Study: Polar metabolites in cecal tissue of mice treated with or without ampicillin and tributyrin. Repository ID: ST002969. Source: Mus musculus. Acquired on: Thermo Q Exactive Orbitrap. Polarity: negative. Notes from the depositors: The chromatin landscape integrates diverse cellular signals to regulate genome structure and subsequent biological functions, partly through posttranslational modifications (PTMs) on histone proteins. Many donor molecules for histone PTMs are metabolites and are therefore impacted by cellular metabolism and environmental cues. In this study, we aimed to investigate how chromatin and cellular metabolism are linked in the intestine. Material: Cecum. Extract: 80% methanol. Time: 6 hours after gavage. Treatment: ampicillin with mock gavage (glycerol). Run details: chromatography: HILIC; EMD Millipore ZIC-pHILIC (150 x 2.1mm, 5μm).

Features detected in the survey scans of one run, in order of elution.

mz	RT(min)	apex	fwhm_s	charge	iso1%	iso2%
69.009	11.07	5.0e4	11	-	-	-
120.070	11.10	4.0e5	11	-	-	-
165.078	11.10	2.6e5	31	-	-	-
145.052	11.10	1.9e5	25	-	-	-
263.161	11.10	1.7e5	8	-	-	-
266.125	11.10	1.7e5	8	-	-	-
136.052	11.10	1.3e5	21	-	-	-
288.073	11.10	1.1e5	10	-	-	-
195.051	11.10	9.6e4	35	-	-	-
118.041	11.10	8.0e4	21	-	-	-
178.072	11.10	6.8e4	13	-	-	-
220.083	11.10	6.4e4	23	-	-	-
147.068	11.10	5.8e4	10	-	-	-
266.089	11.10	4.8e4	25	-	-	-
149.045	11.13	2.8e5	25	1	6	-
169.098	11.13	2.3e5	21	1	11	-
74.025	11.13	1.2e5	19	-	-	-
118.051	11.13	1.1e5	15	-	-	-
141.067	11.13	8.9e4	13	-	-	-
114.936	11.13	7.2e4	40	-	-	-
116.035	11.17	3.6e5	17	1	4	-
201.125	11.17	2.3e5	13	1	12	-
281.108	11.17	2.2e5	11	1	16	-
263.097	11.17	1.8e5	10	-	-	-
73.001	11.17	1.2e5	25	-	-	-
134.028	11.17	8.1e4	17	-	-	-
308.135	11.17	7.0e4	10	-	-	-
190.036	11.20	3.4e5	56	1	7	8
135.030	11.20	7.2e4	35	-	-	-
353.126	11.20	6.6e4	11	-	-	-
159.030	11.23	1.1e5	21	-	-	-
360.128	11.23	7.7e4	8	-	-	-
204.088	11.23	7.7e4	17	-	-	-
166.018	11.23	4.8e4	15	-	-	-
124.040	11.23	4.6e4	119	-	-	-
170.021	11.26	2.1e5	23	1	6	-
163.025	11.26	1.3e5	17	-	-	-
129.007	11.26	8.7e4	21	-	-	-
239.067	11.29	1.2e5	15	1	13	-
247.094	11.29	1.1e5	15	-	-	-
85.004	11.29	8.8e4	21	-	-	-
153.998	11.29	7.5e4	27	-	-	-
184.073	11.29	6.8e4	13	-	-	-
195.998	11.29	6.4e4	17	-	-	-
112.988	11.33	2.2e5	50	-	-	-
320.037	11.33	1.1e5	15	-	-	-
395.137	11.33	1.1e5	12	1	18	-
310.097	11.33	9.1e4	17	-	-	-
236.005	11.33	7.4e4	13	-	-	-
220.018	11.33	7.0e4	148	-	-	-
253.093	11.33	5.4e4	19	-	-	-
226.036	11.33	4.6e4	15	-	-	-
293.176	11.33	4.5e4	98	-	-	-
791.387	11.33	7.8e4	21	1	46	-
565.177	11.33	5.5e4	12	1	22	-
459.222	11.33	5.0e4	17	1	20	-
111.009	11.36	3.1e5	13	1	6	-
226.997	11.36	1.3e5	13	-	-	-
349.003	11.36	9.6e4	12	-	-	-
116.929	11.36	7.1e4	13	-	-	-
393.085	11.36	5.4e4	12	-	-	-
228.994	11.36	5.2e4	13	-	-	-
350.072	11.36	4.7e4	13	-	-	-
455.086	11.36	6.4e4	25	1	17	-
196.073	11.39	1.6e5	17	1	11	-
254.015	11.39	1.5e5	15	-	-	-
140.986	11.39	1.4e5	15	-	-	-
225.008	11.39	7.6e4	17	1	25	-
299.099	11.39	4.9e4	15	-	-	-
189.004	11.39	4.9e4	15	-	-	-
535.110	11.40	6.3e4	19	1	27	6
265.119	11.42	8.7e4	27	-	-	-
349.126	11.42	7.0e4	17	-	-	-
381.121	11.45	1.4e5	12	1	16	-
217.083	11.45	1.0e5	17	-	-	-
320.062	11.49	2.3e5	17	-	-	-
302.052	11.52	2.2e5	15	1	15	-
473.118	11.52	2.3e5	15	1	21	7
196.023	11.55	6.4e4	15	-	-	-
112.023	11.58	1.9e5	176	-	-	-
176.056	11.58	1.7e5	23	-	-	-
131.010	11.58	8.0e4	17	-	-	-
314.113	11.58	5.6e4	13	-	-	-
204.124	11.61	6.1e4	15	-	-	-
209.067	11.61	4.5e4	23	-	-	-
165.078	11.65	2.0e5	48	-	-	-
114.936	11.65	8.9e4	25	-	-	-
175.025	11.65	7.7e4	21	-	-	-
125.025	11.65	6.1e4	25	-	-	-
308.074	11.65	6.0e4	19	-	-	-
59.014	11.68	4.7e5	25	-	-	-
143.035	11.68	2.6e5	19	-	-	-
131.035	11.68	1.6e5	25	-	-	-
187.072	11.68	9.6e4	21	-	-	-
132.067	11.68	7.8e4	13	-	-	-
278.124	11.68	7.8e4	23	-	-	-
144.067	11.68	6.0e4	104	-	-	-
366.109	11.71	2.5e5	15	-	-	-
187.109	11.71	1.1e5	17	-	-	-
215.033	11.71	5.6e4	17	-	-	-
